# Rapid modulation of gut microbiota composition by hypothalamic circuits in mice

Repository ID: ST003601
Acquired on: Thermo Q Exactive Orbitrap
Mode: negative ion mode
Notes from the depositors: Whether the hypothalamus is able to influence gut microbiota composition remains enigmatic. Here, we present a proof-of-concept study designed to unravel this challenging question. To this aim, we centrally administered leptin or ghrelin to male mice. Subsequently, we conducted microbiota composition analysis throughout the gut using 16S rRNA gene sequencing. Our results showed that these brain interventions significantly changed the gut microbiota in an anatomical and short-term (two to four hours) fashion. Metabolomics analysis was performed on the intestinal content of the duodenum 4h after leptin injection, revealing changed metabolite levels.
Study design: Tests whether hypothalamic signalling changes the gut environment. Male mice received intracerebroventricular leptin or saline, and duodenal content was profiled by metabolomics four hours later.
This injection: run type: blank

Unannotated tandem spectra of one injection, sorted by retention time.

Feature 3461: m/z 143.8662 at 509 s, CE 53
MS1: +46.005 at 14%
mz,intensity
54.473,555
59.505,492
69.603,530
70.663,494
77.620,518
81.128,522
83.332,564
91.990,999
93.696,517
98.927,501
100.739,601

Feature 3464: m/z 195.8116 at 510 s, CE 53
mz,intensity
91.989,327
91.994,254
122.861,264
160.843,999

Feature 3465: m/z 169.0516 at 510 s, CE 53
mz,intensity
61.988,999
79.958,758
91.991,972
122.896,795

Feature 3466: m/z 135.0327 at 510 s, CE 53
mz,intensity
55.936,141
64.016,140
65.015,403
89.025,174
91.990,193
92.026,999
105.957,166
135.033,620

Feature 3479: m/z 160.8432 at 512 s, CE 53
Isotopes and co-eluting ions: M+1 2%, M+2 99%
mz,intensity
65.350,13
67.482,14
70.368,13
91.991,19
160.843,999

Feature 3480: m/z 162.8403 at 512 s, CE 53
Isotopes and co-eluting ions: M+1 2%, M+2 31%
mz,intensity
61.988,63
73.034,16
76.032,15
162.840,999

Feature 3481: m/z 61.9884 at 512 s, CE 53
mz,intensity
61.988,999

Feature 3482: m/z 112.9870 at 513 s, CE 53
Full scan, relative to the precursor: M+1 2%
mz,intensity
68.996,999

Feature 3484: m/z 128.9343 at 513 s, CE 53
mz,intensity
53.209,105
60.446,121
73.814,130
79.712,114
84.944,999
106.908,128

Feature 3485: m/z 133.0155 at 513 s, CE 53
mz,intensity
68.996,999
71.014,306
112.986,150
115.005,292

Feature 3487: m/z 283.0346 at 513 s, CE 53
mz,intensity
54.693,340
55.153,338
56.703,274
60.441,312
60.641,319
66.568,340
72.361,293
81.081,320
91.992,610
92.540,337
141.499,422
193.041,999
199.500,349

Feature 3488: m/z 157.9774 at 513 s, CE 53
mz,intensity
61.988,999
68.023,54
72.814,55
76.856,60
91.993,72
121.800,76
150.651,58

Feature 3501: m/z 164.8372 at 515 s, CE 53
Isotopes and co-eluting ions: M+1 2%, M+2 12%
mz,intensity
61.925,74
64.007,76
91.991,87
160.958,80
164.837,999

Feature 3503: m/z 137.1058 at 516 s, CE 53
mz,intensity
91.992,891
93.036,373
130.162,313
137.106,999

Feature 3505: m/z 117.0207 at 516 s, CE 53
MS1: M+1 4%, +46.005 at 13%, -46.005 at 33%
mz,intensity
50.034,110
59.039,110
60.062,110
73.030,999
91.989,146
99.927,163
107.081,137
117.021,254

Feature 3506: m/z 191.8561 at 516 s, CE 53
mz,intensity
61.988,999
72.063,106
91.993,170
145.864,508
163.874,353

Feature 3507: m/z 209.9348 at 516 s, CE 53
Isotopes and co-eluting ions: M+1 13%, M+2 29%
mz,intensity
90.095,419
91.992,999
101.864,415
151.950,488

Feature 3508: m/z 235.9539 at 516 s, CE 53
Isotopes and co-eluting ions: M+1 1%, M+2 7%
mz,intensity
61.988,999
91.989,156
91.994,145
92.049,79
148.028,84

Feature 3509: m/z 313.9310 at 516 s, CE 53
mz,intensity
53.687,75
61.988,999
67.603,88
91.993,164
104.574,119
162.511,86
176.711,88

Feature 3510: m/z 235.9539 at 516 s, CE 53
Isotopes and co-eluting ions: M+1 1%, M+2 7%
mz,intensity
61.988,999
66.997,68
91.989,109
91.994,110
137.176,73
175.138,87
222.941,76
228.810,90

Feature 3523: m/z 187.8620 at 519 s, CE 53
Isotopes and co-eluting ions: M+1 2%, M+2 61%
mz,intensity
61.988,999
141.869,714
159.880,477
187.862,73

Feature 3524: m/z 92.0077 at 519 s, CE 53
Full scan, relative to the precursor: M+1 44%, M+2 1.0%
mz,intensity
84.168,871
86.051,999

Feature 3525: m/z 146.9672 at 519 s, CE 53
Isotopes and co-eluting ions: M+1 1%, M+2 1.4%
mz,intensity
61.988,999

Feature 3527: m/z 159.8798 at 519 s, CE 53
mz,intensity
61.986,117
61.988,857
97.943,131
141.869,999
149.090,139
159.880,684

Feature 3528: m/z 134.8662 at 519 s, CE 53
mz,intensity
65.015,103
85.088,61
90.043,71
91.992,78
92.027,305
134.867,999

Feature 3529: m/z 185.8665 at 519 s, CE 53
mz,intensity
53.957,78
61.988,999
66.964,77
91.991,120
139.874,683
151.090,76
157.885,285

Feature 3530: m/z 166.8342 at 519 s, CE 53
mz,intensity
52.271,215
63.608,244
67.721,269
68.996,556
78.421,270
85.853,230
166.835,999

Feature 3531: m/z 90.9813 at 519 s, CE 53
mz,intensity
56.100,915
57.446,841
62.611,999
64.013,921

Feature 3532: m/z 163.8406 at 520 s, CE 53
mz,intensity
66.010,740
91.991,672
137.037,444
163.841,999

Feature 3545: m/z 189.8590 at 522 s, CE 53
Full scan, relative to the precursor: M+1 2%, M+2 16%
mz,intensity
61.988,999
143.867,644
161.877,412
189.859,58

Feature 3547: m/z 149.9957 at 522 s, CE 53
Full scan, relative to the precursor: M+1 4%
mz,intensity
52.972,307
59.929,325
60.995,368
91.989,471
91.994,783
106.006,375
137.982,426
149.996,999

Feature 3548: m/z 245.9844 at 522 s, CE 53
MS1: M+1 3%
mz,intensity
61.988,999

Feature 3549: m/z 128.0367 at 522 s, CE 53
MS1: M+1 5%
mz,intensity
51.192,75
52.862,62
56.462,64
91.988,96
91.993,126
92.194,80
128.037,999

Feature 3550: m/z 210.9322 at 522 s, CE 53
mz,intensity
53.038,247
91.993,677
126.932,494
130.990,399
154.949,999

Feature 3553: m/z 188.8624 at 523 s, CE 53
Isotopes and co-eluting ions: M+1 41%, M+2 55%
mz,intensity
61.988,999
91.992,207
142.870,297
160.880,319

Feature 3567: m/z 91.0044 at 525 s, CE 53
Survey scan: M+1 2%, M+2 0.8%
mz,intensity
65.840,979
67.512,999
70.809,989

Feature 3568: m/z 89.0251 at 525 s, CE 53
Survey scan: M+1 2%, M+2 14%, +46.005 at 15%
mz,intensity
54.947,42
65.406,49
68.132,51
89.025,999

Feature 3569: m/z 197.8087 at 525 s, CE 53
mz,intensity
160.843,427
162.840,999
197.809,361

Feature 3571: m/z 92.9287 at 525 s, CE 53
mz,intensity
65.015,154
65.999,83
81.115,81
92.929,999

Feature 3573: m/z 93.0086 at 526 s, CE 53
mz,intensity
65.011,378
65.015,742
65.999,411
93.010,999
